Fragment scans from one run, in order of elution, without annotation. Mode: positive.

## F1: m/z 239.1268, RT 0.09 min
59.051 3
59.058 6
77.041 29
91.054 8
98.978 15
100.979 4
105.032 62
118.919 4
141.083 9
160.999 4
163.074 100
222.120 3

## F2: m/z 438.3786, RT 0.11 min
89.059 24
133.085 5
133.094 7
149.025 24
167.036 3
195.121 12
239.150 100
256.955 11
256.968 30
257.964 35
272.005 14
274.974 17
275.979 9
275.990 11
279.156 7
317.991 11
403.264 8
421.314 9
421.344 13
421.360 37
438.372 74

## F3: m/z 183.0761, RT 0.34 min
65.036 6
67.054 6
80.046 3
82.060 3
92.045 12
94.060 8
95.056 4
96.062 2
109.070 7
110.055 3
120.037 6
122.039 3
123.050 4
137.063 100
165.056 64

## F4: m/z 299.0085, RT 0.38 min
104.996 2
130.936 3
135.003 100
187.004 4
217.002 5
217.010 4
217.024 3
217.082 9
217.110 4
239.001 6
258.089 9
299.009 39

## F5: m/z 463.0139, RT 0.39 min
104.990 8
135.003 63
186.989 3
217.008 11
217.083 16
238.998 18
269.003 6
299.010 100
299.123 6
321.004 8
381.120 7
403.006 18
433.005 5
463.008 6

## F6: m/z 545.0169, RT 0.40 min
104.992 8
135.001 46
186.996 10
217.006 10
217.100 12
238.998 15
268.998 15
299.008 100
299.087 9
299.129 9
320.994 11
328.923 2
381.092 13
463.017 29

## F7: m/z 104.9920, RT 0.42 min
51.027 10
64.019 100
64.055 7
77.042 5
104.995 65

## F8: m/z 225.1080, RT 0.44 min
72.047 6
83.049 2
99.045 1
104.993 12
105.031 11
105.081 1
113.061 1
119.046 3
119.058 4
119.087 3
122.061 5
123.083 9
125.093 4
133.069 4
135.076 4
137.071 25
142.934 1
147.121 3
148.039 8
149.096 6
164.922 10
165.066 6
165.088 1
207.091 17
207.131 17
207.145 7
208.101 3
225.109 100

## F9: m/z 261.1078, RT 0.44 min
98.976 24
99.978 5
114.093 1
141.040 4
155.102 1
156.996 5
157.143 2
158.994 5
159.036 5
201.112 6
202.088 6
220.085 3
226.183 9
244.116 6
244.196 5
261.110 100

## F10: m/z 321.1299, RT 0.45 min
119.047 1
155.066 1
239.003 2
303.149 3
321.129 100

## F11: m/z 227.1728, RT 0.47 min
79.054 2
96.078 2
107.086 4
114.091 100
136.084 2
163.151 3
167.117 12
192.979 3
209.147 3

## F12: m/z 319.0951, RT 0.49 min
131.083 10
175.149 2
259.138 8
278.150 10
319.097 100

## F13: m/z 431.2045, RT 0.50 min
119.091 39
133.071 7
235.068 18
241.014 36
250.944 9
262.871 19
284.897 10
308.966 10
327.055 31
371.083 100
371.151 44
371.175 22
414.197 70

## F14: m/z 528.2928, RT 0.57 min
114.091 3
119.085 43
135.082 14
281.135 6
415.212 100
468.143 2
528.298 42

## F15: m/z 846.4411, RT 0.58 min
119.086 13
135.080 5
281.139 10
295.117 3
397.200 3
415.210 100
432.237 41
846.441 15

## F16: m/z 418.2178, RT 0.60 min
91.053 6
107.092 2
108.089 7
117.073 7
118.071 4
119.048 11
119.086 62
120.089 62
121.090 23
135.082 11
265.124 2
383.141 26
401.158 8
401.220 17
418.219 100

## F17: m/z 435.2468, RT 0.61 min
108.090 2
117.010 4
119.085 29
120.089 26
121.092 8
135.080 11
136.085 10
137.086 4
147.020 3
165.032 6
183.040 7
229.001 16
282.138 2
283.145 3
284.147 3
379.105 4
400.209 4
417.227 8
418.218 100
435.248 13

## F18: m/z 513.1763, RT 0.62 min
98.977 1
124.991 11
136.996 1
143.001 2
185.010 3
215.035 5
217.054 1
229.053 2
233.047 8
235.061 1
245.038 1
247.069 2
259.061 8
276.221 2
277.077 7
293.070 1
319.089 3
379.098 8
453.155 37
453.192 2
471.170 8
496.193 1
513.178 100

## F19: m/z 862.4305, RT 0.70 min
119.085 10
133.065 7
135.081 2
279.131 8
281.138 3
281.156 2
297.131 17
415.212 100
416.213 10
417.213 2
417.229 2
431.204 35
432.233 56
434.246 5
447.229 2
447.251 6
448.230 26
448.279 9
448.318 4
862.438 15

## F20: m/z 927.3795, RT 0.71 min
453.160 5
495.195 3
496.193 4
513.177 100
867.359 29
927.382 45

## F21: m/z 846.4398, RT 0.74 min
119.086 12
135.080 4
281.138 9
295.118 2
397.201 2
415.211 100
432.238 38
846.442 12

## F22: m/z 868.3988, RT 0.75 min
437.199 6
453.166 100
454.170 87

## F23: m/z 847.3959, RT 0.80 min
119.086 16
120.089 4
135.081 4
281.139 9
282.143 4
415.213 100
416.216 92
432.239 27
433.243 26

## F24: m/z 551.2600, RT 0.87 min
59.064 8
119.087 2
136.068 3
136.935 3
137.071 1
282.979 6
417.060 15
431.181 4
451.174 4
490.143 5
491.136 11
491.189 1
513.192 6
515.389 4
534.253 5
551.267 100

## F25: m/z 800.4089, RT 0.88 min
119.085 15
135.082 4
173.095 3
219.102 3
281.132 2
281.143 5
295.117 3
313.126 4
351.193 3
369.183 36
386.208 20
386.246 3
397.205 7
413.887 3
415.211 100
416.232 3
432.239 29
800.417 8

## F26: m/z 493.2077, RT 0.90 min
117.011 2
147.022 5
175.015 8
227.043 4
231.072 6
275.072 7
292.883 2
307.118 2
321.030 8
331.131 42
377.086 3
377.103 5
387.193 17
395.090 12
395.103 16
433.158 20
437.146 2
451.163 100
476.308 5
493.214 93

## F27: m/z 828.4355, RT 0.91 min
119.086 19
135.083 2
217.122 3
247.135 4
263.128 13
281.142 3
397.201 100
414.228 98
415.212 27
432.236 10
437.198 2
828.435 19

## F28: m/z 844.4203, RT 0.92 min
119.085 10
133.064 6
135.081 3
251.128 3
263.127 6
279.124 20
281.139 9
295.116 3
385.206 2
413.197 63
415.212 100
428.856 3
429.277 2
430.225 16
430.256 6
432.242 26
437.200 5
438.190 2
438.209 3
443.245 4
460.269 9
844.424 22

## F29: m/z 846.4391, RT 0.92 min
119.086 9
135.082 2
281.137 8
397.200 3
415.212 100
432.239 31
846.442 11

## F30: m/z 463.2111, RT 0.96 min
59.063 25
59.071 17
342.031 16
355.060 8
403.144 20
403.209 3
446.116 15
463.213 100

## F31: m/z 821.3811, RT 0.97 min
407.183 83
423.223 3
437.194 100
479.240 4
821.391 45

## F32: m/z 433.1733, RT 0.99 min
69.035 2
91.053 2
107.084 4
119.086 64
120.089 25
133.065 16
134.068 5
135.080 22
136.084 14
281.138 19
282.141 14
342.142 2
415.213 12
416.215 100
433.174 24

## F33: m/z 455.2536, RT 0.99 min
59.063 30
119.085 14
120.088 9
149.019 1
274.942 5
438.232 15
455.260 100

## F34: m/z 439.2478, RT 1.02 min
119.085 100
133.064 12
163.080 5
172.944 7
214.956 40
232.958 6
256.961 55
258.946 15
258.967 9
261.107 27
261.120 5
379.042 14
439.245 63

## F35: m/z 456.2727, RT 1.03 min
59.063 100
60.064 14
69.072 12
88.082 4
88.113 47
119.084 49
120.093 8
135.082 10
149.029 22
163.075 14
205.157 6
217.193 12
235.204 19
251.202 3
253.210 10
253.223 13
259.245 7
261.110 14
263.127 24
265.209 10
279.248 32
337.213 23
340.188 12
355.218 8
357.319 24
385.310 22
397.208 17
403.316 49
410.257 26
410.273 59
421.243 13
439.242 28
439.338 35

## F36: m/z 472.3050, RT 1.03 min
88.079 39
88.114 100
102.127 42
119.084 11
133.066 52
149.021 22
412.178 64
437.231 12
454.334 13
455.229 25
455.324 13
455.383 25

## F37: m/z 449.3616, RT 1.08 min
59.063 28
222.944 13
282.984 15
315.096 24
337.026 30
345.011 8
345.056 33
348.108 25
389.214 9
393.083 100

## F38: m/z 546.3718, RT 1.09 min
71.088 1
88.118 3
89.062 7
119.085 1
121.065 2
133.084 13
134.933 1
165.090 1
165.107 1
175.110 3
177.109 10
184.073 5
184.088 1
209.116 1
221.132 1
247.202 2
247.228 3
253.147 2
265.164 3
279.163 5
291.239 4
299.187 2
323.184 1
335.260 3
379.279 3
379.931 1
403.230 1
415.209 3
474.787 7
484.212 2
511.396 2
529.259 1
529.368 15
537.862 21
544.649 2
546.376 100

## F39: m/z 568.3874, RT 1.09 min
89.062 2
125.002 3
133.085 3
184.073 100
291.234 2
409.059 4
496.805 6
506.259 5
550.331 4
559.872 10
559.901 4
568.386 41

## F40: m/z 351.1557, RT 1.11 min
133.028 3
133.063 9
165.066 5
193.067 38
203.083 11
215.085 8
221.101 15
231.073 12
231.085 6
233.061 8
259.075 4
277.087 100
319.220 14
333.211 9
351.161 18

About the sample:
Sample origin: Homo sapiens
Time: visit 4
Material: plasma
Clinical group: metabolic syndrome
Data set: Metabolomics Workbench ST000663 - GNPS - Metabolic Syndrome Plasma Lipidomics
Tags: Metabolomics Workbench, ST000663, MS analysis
